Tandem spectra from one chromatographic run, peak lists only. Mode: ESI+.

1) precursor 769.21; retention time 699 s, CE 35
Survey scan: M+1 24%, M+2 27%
Ion m/z | height
:--- | :---
367.253 | 0.52
389.032 | 0.06
425.076 | 1.00
733.385 | 0.08

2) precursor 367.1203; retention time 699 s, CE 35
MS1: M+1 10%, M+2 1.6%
Ion m/z | height
:--- | :---
205.026 | 1.00
206.076 | 0.43

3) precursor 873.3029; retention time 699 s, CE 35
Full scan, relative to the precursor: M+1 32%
Ion m/z | height
:--- | :---
463.738 | 0.12
529.311 | 1.00
727.568 | 0.34
836.994 | 0.17

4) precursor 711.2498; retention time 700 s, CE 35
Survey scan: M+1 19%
Ion m/z | height
:--- | :---
367.176 | 1.00

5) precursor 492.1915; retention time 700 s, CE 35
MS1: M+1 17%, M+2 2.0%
Ion m/z | height
:--- | :---
147.931 | 1.00
183.079 | 0.12
344.684 | 0.05

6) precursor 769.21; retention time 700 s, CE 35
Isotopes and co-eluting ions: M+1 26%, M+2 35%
Ion m/z | height
:--- | :---
366.878 | 0.23
389.275 | 0.21
425.222 | 0.23
442.395 | 0.12
676.943 | 0.17
683.630 | 1.00
709.680 | 0.11

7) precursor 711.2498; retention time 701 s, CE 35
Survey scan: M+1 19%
Ion m/z | height
:--- | :---
367.242 | 0.71
368.231 | 0.69
369.318 | 1.00
389.350 | 0.07
531.130 | 0.06
551.212 | 0.05

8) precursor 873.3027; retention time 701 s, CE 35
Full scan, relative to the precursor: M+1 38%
Ion m/z | height
:--- | :---
366.176 | 0.46
456.845 | 0.11
515.348 | 1.00
529.068 | 0.41
564.804 | 0.56
826.726 | 0.16

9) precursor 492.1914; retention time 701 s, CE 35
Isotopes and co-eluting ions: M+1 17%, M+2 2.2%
Ion m/z | height
:--- | :---
147.924 | 1.00
183.058 | 0.09
345.145 | 0.05
367.220 | 0.06

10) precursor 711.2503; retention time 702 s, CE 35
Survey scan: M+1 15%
Ion m/z | height
:--- | :---
367.207 | 0.89
368.173 | 0.49
369.203 | 1.00
551.255 | 0.08

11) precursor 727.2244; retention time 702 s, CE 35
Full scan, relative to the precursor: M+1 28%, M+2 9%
Ion m/z | height
:--- | :---
367.173 | 0.21
383.303 | 1.00
389.834 | 0.28
530.348 | 0.46
612.337 | 0.35
627.799 | 0.27
700.307 | 0.64

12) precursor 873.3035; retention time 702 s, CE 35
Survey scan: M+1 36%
Ion m/z | height
:--- | :---
347.063 | 0.27
352.366 | 0.57
529.394 | 1.00
813.233 | 0.17

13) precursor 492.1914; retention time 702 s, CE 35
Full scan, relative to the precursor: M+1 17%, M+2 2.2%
Ion m/z | height
:--- | :---
147.904 | 1.00
149.056 | 0.23

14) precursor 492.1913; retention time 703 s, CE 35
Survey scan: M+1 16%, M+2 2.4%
Ion m/z | height
:--- | :---
147.925 | 1.00
183.065 | 0.10
344.851 | 0.04

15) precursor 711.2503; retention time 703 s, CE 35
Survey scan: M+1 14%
Ion m/z | height
:--- | :---
259.139 | 0.06
367.167 | 1.00
368.183 | 0.57
369.104 | 0.82
445.039 | 0.19
551.368 | 0.05
678.448 | 0.19
693.434 | 0.07

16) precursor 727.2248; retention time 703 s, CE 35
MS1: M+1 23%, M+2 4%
Ion m/z | height
:--- | :---
221.063 | 0.24
337.230 | 0.48
366.201 | 0.37
383.286 | 1.00
391.254 | 0.10
417.296 | 0.15
419.135 | 0.77
495.469 | 0.24
598.091 | 0.25
641.476 | 0.77
653.321 | 0.12
667.712 | 0.63
669.874 | 0.17

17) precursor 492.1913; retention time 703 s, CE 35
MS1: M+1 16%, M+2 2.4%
Ion m/z | height
:--- | :---
148.062 | 1.00
149.030 | 0.25
183.102 | 0.40
184.089 | 0.13
252.828 | 0.11
345.373 | 0.17
474.919 | 0.07

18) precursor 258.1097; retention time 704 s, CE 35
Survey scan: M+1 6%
Ion m/z | height
:--- | :---
103.948 | 1.00

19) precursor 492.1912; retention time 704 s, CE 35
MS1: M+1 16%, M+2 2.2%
Ion m/z | height
:--- | :---
147.989 | 1.00
148.982 | 0.45
182.926 | 0.31
346.030 | 0.37
481.039 | 0.43

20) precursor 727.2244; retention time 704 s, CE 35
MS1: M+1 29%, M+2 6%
Ion m/z | height
:--- | :---
244.282 | 0.60
323.217 | 0.55
375.351 | 0.85
403.807 | 0.65
565.387 | 0.63
601.547 | 0.62
626.955 | 0.30
641.694 | 1.00
652.639 | 0.47

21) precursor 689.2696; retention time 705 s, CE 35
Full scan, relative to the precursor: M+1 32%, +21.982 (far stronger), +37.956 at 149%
Ion m/z | height
:--- | :---
345.030 | 0.14
347.202 | 0.10
467.467 | 0.16
509.546 | 0.10
527.433 | 1.00
627.369 | 0.12
671.063 | 0.65

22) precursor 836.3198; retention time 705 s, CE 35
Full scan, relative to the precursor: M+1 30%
Ion m/z | height
:--- | :---
509.806 | 0.09
555.556 | 0.17
594.674 | 1.00
595.551 | 0.13
621.693 | 0.24
630.466 | 0.20
703.886 | 0.21
746.062 | 0.28
761.801 | 0.31
778.077 | 0.34
791.734 | 0.10

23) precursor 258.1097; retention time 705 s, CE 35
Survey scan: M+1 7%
Ion m/z | height
:--- | :---
103.942 | 1.00

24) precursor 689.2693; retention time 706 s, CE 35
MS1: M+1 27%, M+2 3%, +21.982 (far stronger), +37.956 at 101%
Ion m/z | height
:--- | :---
365.100 | 0.21
509.318 | 0.27
510.315 | 0.05
527.218 | 1.00
581.381 | 0.05
629.499 | 0.15
671.518 | 0.10

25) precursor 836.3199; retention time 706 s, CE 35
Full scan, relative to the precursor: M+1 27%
Ion m/z | height
:--- | :---
304.278 | 0.10
315.314 | 0.27
419.688 | 0.69
514.907 | 0.43
521.679 | 0.61
575.302 | 0.53
580.061 | 0.21
581.609 | 0.51
582.625 | 0.26
595.540 | 0.52
681.655 | 0.52
733.725 | 0.18
747.493 | 0.91
778.098 | 0.15
791.873 | 1.00
819.895 | 0.32

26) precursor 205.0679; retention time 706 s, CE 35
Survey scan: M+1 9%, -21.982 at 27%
Ion m/z | height
:--- | :---
187.063 | 1.00

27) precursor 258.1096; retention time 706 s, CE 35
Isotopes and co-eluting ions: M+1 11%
Ion m/z | height
:--- | :---
103.955 | 1.00

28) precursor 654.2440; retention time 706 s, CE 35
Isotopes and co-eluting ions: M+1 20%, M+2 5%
Ion m/z | height
:--- | :---
344.912 | 1.00
506.193 | 0.08
506.808 | 0.59
529.279 | 0.08

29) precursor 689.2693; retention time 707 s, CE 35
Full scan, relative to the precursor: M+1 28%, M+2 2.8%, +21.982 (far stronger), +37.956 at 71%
Ion m/z | height
:--- | :---
344.669 | 0.58
347.207 | 0.25
507.034 | 0.48
509.181 | 0.53
510.308 | 0.14
527.911 | 0.38
569.277 | 0.25
612.706 | 0.28
629.286 | 1.00

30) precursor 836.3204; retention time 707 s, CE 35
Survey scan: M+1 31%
Ion m/z | height
:--- | :---
747.707 | 0.61
779.736 | 0.29
794.475 | 1.00

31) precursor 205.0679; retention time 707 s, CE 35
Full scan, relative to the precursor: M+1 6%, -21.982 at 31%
Ion m/z | height
:--- | :---
92.304 | 0.09
176.948 | 0.13
187.033 | 1.00

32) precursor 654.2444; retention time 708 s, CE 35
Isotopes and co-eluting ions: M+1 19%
Ion m/z | height
:--- | :---
324.984 | 0.06
344.789 | 1.00
506.323 | 0.10
506.960 | 0.37

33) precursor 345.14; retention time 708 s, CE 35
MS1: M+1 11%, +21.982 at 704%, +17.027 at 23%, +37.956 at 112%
Ion m/z | height
:--- | :---
183.080 | 0.22
213.246 | 0.57
227.224 | 0.22
232.200 | 0.55
282.984 | 0.44
328.170 | 1.00

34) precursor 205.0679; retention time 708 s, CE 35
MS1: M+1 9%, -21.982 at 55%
Ion m/z | height
:--- | :---
134.018 | 1.00

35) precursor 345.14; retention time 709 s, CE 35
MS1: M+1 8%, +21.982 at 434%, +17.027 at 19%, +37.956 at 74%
Ion m/z | height
:--- | :---
164.980 | 0.11
182.992 | 1.00
195.114 | 0.07

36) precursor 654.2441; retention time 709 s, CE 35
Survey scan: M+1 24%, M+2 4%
Ion m/z | height
:--- | :---
325.047 | 0.07
343.707 | 0.09
344.880 | 1.00
506.816 | 0.65

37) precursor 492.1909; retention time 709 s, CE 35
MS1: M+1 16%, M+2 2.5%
Ion m/z | height
:--- | :---
147.963 | 1.00
148.918 | 0.13
149.904 | 0.46
345.085 | 0.10
346.305 | 0.05
411.952 | 0.06

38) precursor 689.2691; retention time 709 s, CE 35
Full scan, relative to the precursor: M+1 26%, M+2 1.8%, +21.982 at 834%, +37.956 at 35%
Ion m/z | height
:--- | :---
345.922 | 0.08
367.276 | 0.34
509.119 | 0.38
529.337 | 1.00
672.540 | 0.05

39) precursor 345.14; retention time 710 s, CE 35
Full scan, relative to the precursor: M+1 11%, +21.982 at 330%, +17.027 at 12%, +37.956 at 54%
Ion m/z | height
:--- | :---
164.991 | 0.15
183.026 | 1.00
224.201 | 0.12
226.038 | 0.38
227.101 | 0.42
230.986 | 0.95
326.758 | 0.46
328.325 | 0.38
337.041 | 0.87

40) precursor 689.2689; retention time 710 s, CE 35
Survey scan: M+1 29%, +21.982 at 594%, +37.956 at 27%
Ion m/z | height
:--- | :---
347.316 | 0.07
366.350 | 0.05
367.161 | 0.40
376.654 | 0.09
509.235 | 0.60
528.391 | 0.27
529.370 | 1.00
630.172 | 0.19
654.361 | 0.04
672.259 | 0.04

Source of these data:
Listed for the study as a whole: food metagenome, blank sample
Acquired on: LTQ-FT (Thermo Fisher Scientific)
Run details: organism: food metagenome; food: Pork hum
Data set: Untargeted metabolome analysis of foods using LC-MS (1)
